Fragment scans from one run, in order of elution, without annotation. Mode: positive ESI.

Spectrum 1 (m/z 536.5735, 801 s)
536.576 999
534.572 75
533.378 48
520.520 64
518.746 131
497.008 83
496.356 91
496.285 53
495.350 72
495.301 135
493.319 61
490.812 52
489.226 89
401.302 77
401.003 86
393.119 59
386.338 72
363.262 66
360.328 63
340.363 52
336.920 111
311.314 64
284.292 285
283.280 88
275.902 75
270.985 94
270.317 102
235.058 48
226.945 61
217.104 83
200.952 53
200.857 58
199.163 72
184.885 78
129.991 94
114.124 80

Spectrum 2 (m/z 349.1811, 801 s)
349.185 999
347.219 91
347.175 124
347.127 62
333.056 80
150.140 69

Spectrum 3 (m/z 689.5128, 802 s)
689.520 999
687.649 60
687.617 60
687.445 65
687.126 108
686.791 43
686.621 45
686.509 55
686.424 124
686.350 55
618.516 81
604.916 44
556.854 43
549.517 82
549.489 44
523.435 45
487.950 56
487.906 63
416.855 44
354.890 54
349.283 63
344.189 48
272.015 49
270.977 50
242.925 62
240.962 45
238.900 46
226.954 44
222.147 56
217.095 60
200.950 65
184.077 56
158.956 65
150.128 63
137.134 56
132.982 52

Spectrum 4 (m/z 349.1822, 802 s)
349.183 999
347.291 126
347.171 118
326.119 92
311.205 112
264.274 128
252.829 75
223.097 104
203.106 84
150.128 73
135.102 96
129.984 102

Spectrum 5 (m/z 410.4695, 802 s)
410.471 999
408.394 87
408.273 110
388.842 56
344.277 89
327.223 85
269.268 87
265.276 96
264.264 79
245.226 147
242.280 73
239.244 110
216.931 133
203.060 106
186.227 91
184.071 100
165.922 108
156.986 93
150.132 131
143.092 98

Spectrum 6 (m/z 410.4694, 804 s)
410.470 999
408.394 59
363.197 61
362.882 57
362.155 51
327.082 67
301.141 140
265.276 47
264.266 115
242.853 79
240.959 62
240.270 67
228.101 93
227.219 115
216.920 96
214.251 152
206.884 84
184.071 150
150.125 91
134.998 91

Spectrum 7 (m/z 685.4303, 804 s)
685.436 999
683.465 88
682.536 88
644.031 81
643.445 99
638.166 81
623.500 90
619.534 108
618.508 90
617.584 96
617.519 151
616.572 87
482.820 92
444.356 83
430.339 83
414.368 103
410.911 83
387.297 94
362.257 119
342.956 96
325.016 90
312.298 81
271.903 101
270.965 179
265.966 144
228.956 108
226.951 94
184.074 83
174.085 148
173.070 83
158.965 112
151.131 216
150.131 133
149.129 141
136.011 148
135.000 160

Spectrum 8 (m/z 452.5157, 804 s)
452.517 999
450.336 105
437.353 65
434.307 72
432.344 129
413.259 76
395.209 86
382.288 67
356.105 51
327.039 91
312.362 93
310.342 65
289.903 103
282.938 76
257.250 72
255.284 82
238.119 89
233.915 133
230.249 93
216.922 89
214.257 152
208.890 110
189.147 82
173.075 105
167.103 107
158.964 93
135.003 114
133.106 86

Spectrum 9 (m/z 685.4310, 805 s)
685.432 999
683.425 119
682.416 88
657.210 86
647.430 88
644.865 90
618.565 88
617.514 123
548.898 88
488.922 94
482.855 90
479.349 90
448.949 125
432.352 86
416.871 179
348.277 125
341.197 92
326.899 125
301.902 103
284.302 88
270.975 92
266.964 139
265.960 86
258.279 113
244.984 88
242.298 119
226.952 100
217.107 109
216.922 94
203.120 86
200.944 117
184.071 84
175.952 84
150.127 249
135.105 107
135.000 131

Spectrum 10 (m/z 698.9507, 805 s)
698.943 999
695.428 363
665.496 356
654.605 308
566.894 465
566.793 356
563.538 315
561.531 315
561.371 349
524.852 308
519.880 363
514.453 411
508.597 349
430.912 506
421.324 397
407.228 431
387.885 472
387.367 308
371.190 369
348.180 383
344.872 308
311.294 363
310.156 301
303.072 321
271.224 329
244.981 369
243.934 349
232.905 616
226.949 705
200.956 321
184.072 404
164.147 390
158.962 397
151.129 349
150.127 363
134.109 500

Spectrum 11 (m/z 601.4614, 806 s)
601.467 999
599.396 102
599.358 116
598.910 126
598.528 100
581.414 102
560.556 104
558.564 116
555.437 104
540.557 107
511.384 135
467.265 104
466.911 126
465.924 97
464.919 97
441.312 112
440.117 114
420.876 123
400.892 97
351.945 135
337.922 123
328.935 130
328.906 104
326.917 100
323.304 138
284.279 102
270.983 145
265.973 138
246.108 130
226.948 128
225.096 180
216.919 114
151.127 145
147.999 112
136.113 128
135.005 128

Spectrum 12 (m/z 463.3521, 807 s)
463.353 999
461.383 180
461.338 190
460.450 76
460.380 179
460.314 62
447.142 73
425.276 66
424.968 55
424.316 84
396.909 68
387.113 81
384.326 92
381.876 60
361.247 51
347.791 60
346.904 82
326.888 51
325.228 82
270.976 79
260.947 77
248.926 47
242.925 66
226.946 147
216.922 58
200.952 87
199.098 58
190.906 51
184.893 111
184.071 54
158.964 79
138.906 79
129.055 70

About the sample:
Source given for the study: mixed oral bacterial isolates
Instrument: maXis
Material: biofilm extract
Project: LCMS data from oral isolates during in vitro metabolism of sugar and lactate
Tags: oral bacteria
Accession: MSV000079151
